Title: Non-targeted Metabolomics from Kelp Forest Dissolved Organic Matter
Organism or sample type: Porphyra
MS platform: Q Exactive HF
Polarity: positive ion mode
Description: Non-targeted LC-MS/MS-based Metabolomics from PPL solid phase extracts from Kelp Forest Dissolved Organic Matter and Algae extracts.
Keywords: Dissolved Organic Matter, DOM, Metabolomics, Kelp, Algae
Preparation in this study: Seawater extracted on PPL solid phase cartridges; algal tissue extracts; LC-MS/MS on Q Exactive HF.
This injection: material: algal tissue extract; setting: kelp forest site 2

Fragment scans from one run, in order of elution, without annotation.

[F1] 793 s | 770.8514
90.977/554; 158.964/551; 184.074/42; 226.952/1000; 303.324/84; 362.925/79

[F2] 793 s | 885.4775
198.965/47; 270.986/250; 286.982/40; 288.998/52; 301.213/47; 329.028/320; 347.196/114; 583.252/685; 629.237/306; 885.477/1000

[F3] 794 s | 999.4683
95.941/53; 224.286/51; 270.984/74; 329.028/158; 345.021/67; 583.252/335; 607.254/253; 863.490/1000

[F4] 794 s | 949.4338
270.985/161; 288.997/52; 303.325/79; 321.179/56; 323.195/42; 329.028/279; 603.221/339; 605.237/279; 881.445/1000

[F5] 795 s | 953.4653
270.986/148; 288.998/55; 301.213/43; 303.328/92; 329.028/243; 345.024/42; 347.197/80; 583.252/527; 629.236/218; 885.477/1000

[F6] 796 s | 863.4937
270.986/213; 288.998/47; 301.212/50; 325.211/95; 329.028/319; 399.252/47; 583.252/523; 607.251/383; 637.480/235; 863.492/1000

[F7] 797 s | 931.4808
270.986/158; 325.212/52; 329.027/229; 583.252/471; 607.251/327; 863.492/1000

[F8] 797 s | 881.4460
97.935/41; 198.966/48; 270.986/245; 288.998/45; 321.181/73; 323.195/72; 329.028/326; 603.221/583; 605.236/406; 881.446/1000

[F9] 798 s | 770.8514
74.097/65; 90.977/629; 158.964/542; 226.926/57; 226.952/1000; 303.339/56; 335.288/40; 362.927/97; 568.462/41

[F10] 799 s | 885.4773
198.965/39; 270.986/226; 288.996/42; 301.213/46; 303.323/66; 329.028/313; 347.198/75; 583.252/622; 629.234/293; 885.477/1000

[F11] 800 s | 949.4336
97.936/44; 270.986/156; 321.180/68; 323.195/71; 329.028/246; 603.222/476; 605.237/362; 881.446/1000

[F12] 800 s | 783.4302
86.097/233; 146.981/229; 184.073/698; 185.076/127; 270.986/193; 303.325/145; 329.029/263; 555.221/630; 583.255/207; 783.430/1000

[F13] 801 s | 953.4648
148.925/42; 270.986/149; 303.344/81; 329.028/180; 583.253/528; 629.237/255; 885.477/1000

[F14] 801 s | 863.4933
198.965/48; 270.986/205; 288.995/57; 301.211/59; 325.211/81; 329.027/359; 583.252/531; 607.252/371; 637.479/145; 863.492/1000

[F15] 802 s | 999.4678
148.926/53; 270.986/131; 288.995/52; 301.212/50; 303.321/99; 329.026/183; 345.023/55; 583.250/379; 607.254/248; 863.491/1000

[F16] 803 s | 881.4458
97.935/42; 198.965/56; 270.985/241; 288.996/71; 321.179/57; 323.196/52; 329.028/337; 603.220/535; 605.236/358; 881.445/1000

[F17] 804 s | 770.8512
74.097/49; 90.977/574; 126.903/40; 158.964/540; 226.951/1000; 226.976/70; 303.325/60; 362.926/94

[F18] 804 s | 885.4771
270.985/226; 301.212/58; 303.308/50; 303.345/55; 329.028/295; 347.197/87; 583.252/697; 629.237/229; 778.561/44; 885.478/1000

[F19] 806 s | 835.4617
76.998/51; 83.870/54; 270.985/175; 303.338/102; 329.026/177; 427.725/63; 555.224/337; 581.235/108; 607.251/460; 835.460/1000

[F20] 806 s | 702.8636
90.977/707; 158.964/648; 226.952/1000; 315.773/41; 362.926/53; 635.393/55; 644.390/42

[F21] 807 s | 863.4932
95.941/41; 198.965/39; 270.986/193; 288.997/43; 325.212/55; 329.027/269; 583.252/486; 607.253/373; 637.481/114; 863.492/1000

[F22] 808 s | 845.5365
61.029/47; 73.029/47; 85.029/49; 91.039/43; 497.309/150; 521.309/305; 777.549/1000

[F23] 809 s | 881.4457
270.985/227; 303.338/57; 321.183/53; 323.197/51; 329.028/340; 579.220/148; 603.222/372; 605.237/323; 629.236/84; 881.446/1000

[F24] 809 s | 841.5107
95.085/47; 258.760/48; 310.338/52; 353.265/146; 377.266/160; 615.495/1000

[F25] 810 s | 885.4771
146.982/68; 270.986/235; 303.315/93; 329.027/341; 347.196/61; 521.311/71; 583.251/688; 629.236/354; 778.554/303; 885.476/1000

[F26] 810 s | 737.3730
74.097/112; 81.928/40; 81.933/19; 176.814/19; 307.198/17; 330.341/19; 390.765/19; 552.718/26; 617.425/231; 737.373/1000

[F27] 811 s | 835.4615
73.081/56; 270.986/249; 286.980/65; 329.027/365; 555.219/419; 581.234/164; 607.253/441; 648.491/60; 653.312/52; 835.461/1000

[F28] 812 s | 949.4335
97.936/48; 207.859/48; 270.985/157; 303.339/98; 329.027/193; 579.224/101; 603.221/260; 605.229/162; 629.236/78; 881.445/1000

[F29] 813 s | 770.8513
74.097/43; 90.977/727; 119.115/41; 158.964/567; 184.074/50; 224.285/68; 226.223/44; 226.952/1000; 362.926/118

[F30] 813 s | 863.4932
95.941/44; 198.966/47; 270.986/219; 301.213/47; 325.212/56; 329.028/329; 583.252/523; 607.253/419; 637.480/94; 863.493/1000

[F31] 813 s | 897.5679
91.943/50; 120.917/50; 275.832/56; 521.307/269; 549.341/156; 636.313/55; 829.578/1000

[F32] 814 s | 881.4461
74.097/77; 270.986/256; 288.997/61; 303.317/94; 329.028/351; 579.221/241; 603.223/315; 605.233/224; 629.240/107; 881.446/1000

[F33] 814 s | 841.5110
74.097/45; 216.896/202; 303.318/42; 353.265/86; 377.267/115; 537.340/63; 545.311/94; 615.494/1000

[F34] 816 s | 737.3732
74.097/94; 81.928/45; 81.933/18; 168.115/17; 216.805/111; 303.317/19; 303.349/19; 553.088/17; 617.424/214; 737.373/1000

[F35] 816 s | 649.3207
61.064/21; 142.939/22; 227.911/19; 239.086/24; 405.388/24; 529.371/210; 649.321/1000

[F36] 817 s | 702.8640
90.977/691; 158.964/640; 223.801/44; 226.951/1000; 362.927/62; 635.392/41

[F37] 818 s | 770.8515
74.097/44; 90.977/573; 158.964/556; 226.952/1000; 294.941/52; 303.338/73; 362.927/79

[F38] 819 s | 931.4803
95.941/46; 270.985/139; 329.028/228; 583.253/375; 607.254/290; 863.492/1000

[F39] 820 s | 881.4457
74.097/144; 217.883/223; 270.984/262; 303.331/64; 329.027/380; 579.217/223; 603.218/341; 605.234/183; 629.237/122; 881.445/1000

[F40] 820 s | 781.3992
86.097/53; 90.977/23; 125.000/25; 129.988/71; 142.940/24; 184.073/288; 185.078/33; 265.961/28; 661.448/279; 781.400/1000

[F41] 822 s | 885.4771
74.097/104; 146.982/52; 270.985/197; 303.349/52; 329.028/325; 347.195/66; 583.253/659; 629.234/273; 659.461/56; 885.474/1000

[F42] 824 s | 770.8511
90.977/618; 158.964/605; 226.951/1000; 259.865/41; 303.327/96; 362.926/65

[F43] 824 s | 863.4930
198.965/41; 270.986/203; 288.997/52; 301.209/46; 325.213/68; 329.028/244; 583.253/471; 607.252/365; 637.480/91; 863.493/1000

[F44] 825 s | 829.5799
91.039/110; 95.086/77; 146.982/104; 184.073/95; 250.215/69; 519.292/181; 523.324/153; 551.355/82; 693.340/68; 829.580/1000

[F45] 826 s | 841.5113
74.097/53; 90.977/52; 265.962/43; 303.332/119; 313.272/42; 353.266/135; 377.268/98; 615.496/1000

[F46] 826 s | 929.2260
85.004/56; 303.323/138; 583.252/68; 635.809/60; 666.795/54; 861.467/192; 929.225/1000

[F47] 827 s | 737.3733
57.071/25; 74.097/121; 81.928/50; 146.857/30; 303.335/80; 385.960/29; 404.928/24; 617.423/260; 737.373/1000

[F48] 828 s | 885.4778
146.982/66; 270.986/166; 329.029/260; 347.199/82; 552.271/59; 583.253/682; 629.235/238; 659.462/186; 802.432/62; 885.476/1000

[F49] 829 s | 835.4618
70.912/57; 270.986/210; 303.309/104; 303.346/112; 329.027/216; 555.220/398; 581.231/84; 607.254/415; 661.218/56; 835.463/1000

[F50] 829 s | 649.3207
77.040/46; 92.980/43; 216.920/344; 303.328/100; 331.797/50; 409.200/147; 529.370/279; 649.317/1000

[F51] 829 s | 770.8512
90.977/619; 129.988/48; 158.964/624; 226.951/1000; 303.323/82; 362.927/96

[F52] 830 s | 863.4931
95.941/38; 270.985/231; 288.997/46; 301.212/45; 325.210/57; 329.028/296; 583.252/476; 607.252/419; 637.485/65; 863.493/1000

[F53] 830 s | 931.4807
95.941/43; 270.986/155; 303.329/68; 325.211/60; 329.028/203; 583.252/391; 607.252/315; 863.492/1000

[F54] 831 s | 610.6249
74.097/216; 281.295/261; 282.279/1000; 282.314/48; 299.305/242; 537.530/64

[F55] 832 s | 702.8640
90.977/677; 158.964/592; 220.091/46; 226.926/48; 226.951/1000; 362.926/46; 635.394/49

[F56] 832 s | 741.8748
62.982/131; 90.977/660; 129.988/853; 158.964/537; 197.974/227; 221.860/128; 226.951/776; 265.962/1000; 394.824/56; 547.205/60

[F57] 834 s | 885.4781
223.265/89; 270.986/183; 329.028/404; 347.196/93; 399.250/132; 583.251/708; 629.239/337; 659.463/448; 749.381/68; 885.480/1000

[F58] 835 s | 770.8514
90.977/654; 158.964/612; 226.952/1000; 294.941/45; 362.926/119

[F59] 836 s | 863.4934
95.941/40; 218.163/50; 270.986/201; 288.996/53; 325.209/61; 329.028/256; 583.253/399; 607.252/385; 637.479/64; 863.492/1000

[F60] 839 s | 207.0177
115.964/1000; 116.972/87; 133.975/335; 156.991/96; 184.002/116

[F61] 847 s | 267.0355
73.047/1000; 91.058/976; 211.027/63; 227.023/125; 229.002/378; 248.988/70; 251.004/83; 252.983/301; 265.020/198; 267.036/239

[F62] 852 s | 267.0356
73.047/1000; 91.058/898; 225.044/65; 227.023/105; 229.002/374; 247.012/74; 251.005/70; 252.983/228; 265.019/244; 267.035/196

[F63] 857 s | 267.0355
73.047/971; 91.058/1000; 217.994/98; 225.043/74; 227.022/118; 229.001/392; 251.004/68; 252.984/343; 265.021/225; 267.035/255

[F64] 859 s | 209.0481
51.930/107; 67.055/125; 95.855/110; 99.897/103; 107.085/129; 125.082/1000; 207.032/247; 209.047/429

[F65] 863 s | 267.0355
73.047/1000; 91.058/984; 211.028/64; 227.022/98; 229.001/373; 247.013/67; 251.004/98; 252.983/299; 265.020/244; 267.035/219

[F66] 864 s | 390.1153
267.000/64; 269.014/43; 283.030/1000; 285.011/66; 285.046/636; 301.041/52

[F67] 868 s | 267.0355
73.047/1000; 91.058/895; 211.028/72; 227.022/121; 229.001/383; 248.988/60; 251.004/97; 252.983/230; 265.019/185; 267.035/219

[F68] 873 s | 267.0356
73.047/1000; 91.058/946; 211.027/75; 225.044/71; 227.022/120; 229.001/369; 247.013/83; 252.983/250; 265.020/209; 267.035/189

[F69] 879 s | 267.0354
73.047/1000; 91.058/946; 211.027/63; 227.023/102; 229.001/359; 248.989/63; 251.005/93; 252.984/284; 265.020/224; 267.036/212

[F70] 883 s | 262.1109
73.047/444; 91.058/500; 114.074/53; 221.085/110; 239.095/1000

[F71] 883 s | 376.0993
266.997/114; 269.015/1000; 271.031/262; 276.328/60; 285.010/300; 287.024/72; 303.327/70; 313.818/64

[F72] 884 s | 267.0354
73.047/1000; 91.058/946; 211.027/64; 225.042/66; 227.022/127; 229.001/397; 251.004/82; 252.984/279; 265.020/239; 267.035/219

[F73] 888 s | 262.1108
73.047/485; 91.058/506; 221.085/89; 239.095/1000

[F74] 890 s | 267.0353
73.047/1000; 91.058/869; 225.042/59; 227.022/120; 229.001/370; 247.012/56; 251.004/78; 252.983/253; 265.020/230; 267.035/228

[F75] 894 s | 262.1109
73.047/483; 91.058/460; 116.052/44; 169.098/41; 221.084/122; 239.095/1000

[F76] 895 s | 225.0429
73.048/30; 91.057/25; 150.103/35; 209.012/30; 222.258/41; 225.043/1000

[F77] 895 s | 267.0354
73.047/1000; 91.058/892; 211.028/81; 227.022/112; 229.001/370; 247.011/51; 251.005/83; 252.983/276; 265.020/236; 267.035/207

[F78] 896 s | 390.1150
221.160/53; 266.999/70; 269.016/52; 283.030/1000; 285.011/51; 285.046/613; 301.039/106

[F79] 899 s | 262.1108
73.047/448; 91.058/475; 221.085/87; 224.284/59; 239.095/1000

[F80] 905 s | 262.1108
73.047/422; 91.058/532; 221.084/104; 239.095/1000

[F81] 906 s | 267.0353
73.047/1000; 91.058/869; 211.027/70; 225.042/66; 227.022/101; 229.001/359; 251.004/80; 252.983/254; 265.020/206; 267.035/241

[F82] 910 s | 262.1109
73.047/414; 91.058/519; 114.074/43; 221.084/91; 239.095/1000

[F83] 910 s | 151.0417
68.033/740; 69.058/1000; 81.070/561; 82.053/538; 95.049/560; 100.936/570; 109.101/683; 110.080/804; 123.080/619; 151.041/984

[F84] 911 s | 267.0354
73.047/1000; 91.058/935; 211.027/72; 225.043/71; 227.022/108; 229.002/355; 251.005/74; 252.983/260; 265.020/235; 267.035/230

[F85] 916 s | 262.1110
73.047/426; 91.058/507; 221.085/110; 239.095/1000

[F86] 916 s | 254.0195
73.047/1000; 85.083/241; 91.058/613; 182.933/241; 194.054/255; 230.001/588; 252.005/431

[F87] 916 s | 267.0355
73.047/1000; 91.058/913; 211.027/60; 225.043/57; 227.022/113; 229.002/384; 251.004/85; 252.983/304; 265.020/235; 267.035/225

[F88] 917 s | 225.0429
91.058/26; 209.012/33; 222.261/44; 225.043/1000

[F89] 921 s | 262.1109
73.047/490; 91.058/572; 116.053/41; 221.084/113; 239.095/1000

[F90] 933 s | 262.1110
73.047/482; 91.058/550; 114.073/44; 221.085/117; 239.095/1000

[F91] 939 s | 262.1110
73.047/445; 91.058/509; 221.084/100; 224.285/49; 239.095/1000

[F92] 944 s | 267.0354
73.047/1000; 91.058/888; 225.043/62; 227.022/105; 229.001/338; 247.012/63; 251.005/98; 252.983/270; 265.020/186; 267.035/182

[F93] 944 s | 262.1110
73.047/413; 91.058/473; 221.084/118; 239.095/1000

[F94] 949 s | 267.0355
73.047/1000; 91.058/938; 211.027/59; 227.022/98; 229.001/330; 247.013/55; 251.004/72; 252.983/281; 265.020/222; 267.035/222

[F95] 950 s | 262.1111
73.047/541; 91.058/536; 221.084/92; 239.095/1000

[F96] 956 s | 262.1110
73.047/496; 91.058/554; 221.085/118; 239.095/1000

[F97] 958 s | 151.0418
73.047/436; 81.070/636; 93.055/417; 95.086/809; 100.936/554; 105.070/440; 109.065/527; 109.101/422; 123.081/558; 151.042/1000

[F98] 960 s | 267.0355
73.047/1000; 91.058/905; 225.042/70; 227.022/120; 229.002/356; 248.988/60; 251.005/86; 252.983/296; 265.020/212; 267.035/214
